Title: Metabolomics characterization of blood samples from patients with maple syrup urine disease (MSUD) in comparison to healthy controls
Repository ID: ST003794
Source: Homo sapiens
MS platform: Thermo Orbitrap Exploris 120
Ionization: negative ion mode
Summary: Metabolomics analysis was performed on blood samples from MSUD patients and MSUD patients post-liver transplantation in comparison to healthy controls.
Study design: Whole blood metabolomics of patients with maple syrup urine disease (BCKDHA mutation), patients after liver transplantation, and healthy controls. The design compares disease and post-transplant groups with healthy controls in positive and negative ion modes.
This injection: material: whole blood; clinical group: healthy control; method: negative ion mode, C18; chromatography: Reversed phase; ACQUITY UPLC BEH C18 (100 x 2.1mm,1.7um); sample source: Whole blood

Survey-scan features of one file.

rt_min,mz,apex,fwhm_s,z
0.53,202.987,1.3e5,7,-
0.53,189.040,7.3e5,1,-
0.53,341.109,6.7e5,1,-
0.53,133.014,6.7e5,1,-
0.53,188.021,5.6e5,1,-
0.53,478.109,5.6e5,1,-
0.53,527.971,5.2e5,2,-
0.53,214.024,3.9e5,1,-
0.53,198.050,3.7e5,1,-
0.53,387.114,3.6e5,1,-
0.53,401.130,3.1e5,2,-
0.53,147.030,2.9e5,2,-
0.53,168.018,2.7e5,1,-
0.53,429.030,2.4e5,1,-
0.53,78.958,2.3e5,1,-
0.53,190.018,1.6e5,2,-
0.53,621.929,1.6e5,2,-
0.53,565.926,1.5e5,1,-
0.53,261.985,1.3e5,6,-
0.54,212.033,6.8e5,1,-
0.54,366.014,6.8e5,1,-
0.54,625.935,6.8e5,1,-
0.54,136.892,6.7e5,1,-
0.54,286.478,6.2e5,1,-
0.54,150.023,6.1e5,1,-
0.54,448.004,6.0e5,1,-
0.54,419.962,5.9e5,1,-
0.54,305.045,5.8e5,1,-
0.54,418.112,5.6e5,1,-
0.54,185.022,5.5e5,2,-
0.54,293.486,5.3e5,1,-
0.54,277.051,5.2e5,2,-
0.54,163.061,5.0e5,2,-
0.54,228.081,4.8e5,1,-
0.54,235.974,4.7e5,2,-
0.54,259.023,4.7e5,1,-
0.54,196.059,4.6e5,1,-
0.54,129.019,4.4e5,1,-
0.54,442.009,4.4e5,1,-
0.54,264.474,4.1e5,1,-
0.54,205.992,3.2e5,1,-
0.54,463.991,3.0e5,1,-
0.54,665.215,2.8e5,1,-
0.54,125.018,2.7e5,1,-
0.54,222.135,2.4e5,2,-
0.54,245.114,2.3e5,1,-
0.54,609.961,2.0e5,1,-
0.54,189.088,2.0e5,1,-
0.54,134.047,1.6e5,1,-
0.54,187.989,1.6e5,1,-
0.54,213.017,1.5e5,1,-
0.54,245.043,1.3e5,1,-
0.54,659.885,1.3e5,1,-
0.54,208.119,1.3e5,1,-
0.54,283.029,6.6e5,2,-
0.54,228.993,6.1e5,1,-
0.54,209.067,6.0e5,2,-
0.54,168.078,5.3e5,1,-
0.54,260.072,5.2e5,1,-
0.54,403.988,4.5e5,1,-
0.54,499.955,4.1e5,1,-
0.54,217.003,3.9e5,7,-
0.54,208.986,3.4e5,4,-
0.54,396.979,3.2e5,2,-
0.54,475.924,3.1e5,1,-
0.54,173.093,3.0e5,1,-
0.54,218.033,2.8e5,8,-
0.54,172.994,2.5e5,2,-
0.54,386.017,2.3e5,1,-
0.54,222.098,2.3e5,2,-
0.54,162.965,2.2e5,1,-
0.54,491.898,2.1e5,2,-
0.54,477.921,2.1e5,2,-
0.54,183.007,2.0e5,1,-
0.54,221.067,1.7e5,3,-
0.54,301.000,1.4e5,3,-
0.54,219.045,1.2e5,3,-
0.54,144.067,8.7e4,2,-
0.55,243.062,5.7e5,1,-
0.55,181.995,3.8e5,1,-
0.55,184.098,3.4e5,1,-
0.55,251.077,2.3e5,4,-
0.55,133.051,1.4e5,2,-
0.55,154.934,1.4e5,3,-
0.55,220.083,3.8e5,3,-
0.55,280.140,3.4e5,1,-
0.55,279.039,1.4e5,1,-
0.55,290.840,9.7e4,4,-
0.56,90.028,7.2e5,6,-
0.56,198.075,6.8e5,2,-
0.56,283.103,5.8e5,3,-
0.56,190.004,4.2e5,2,-
0.56,162.957,3.6e5,5,-
0.56,410.903,3.6e5,4,-
0.56,200.033,3.3e5,2,-
0.56,184.059,2.8e5,2,-
0.56,131.046,2.6e5,6,-
0.56,404.958,2.2e5,4,-
0.56,233.008,2.0e5,2,-
0.56,264.028,1.8e5,2,-
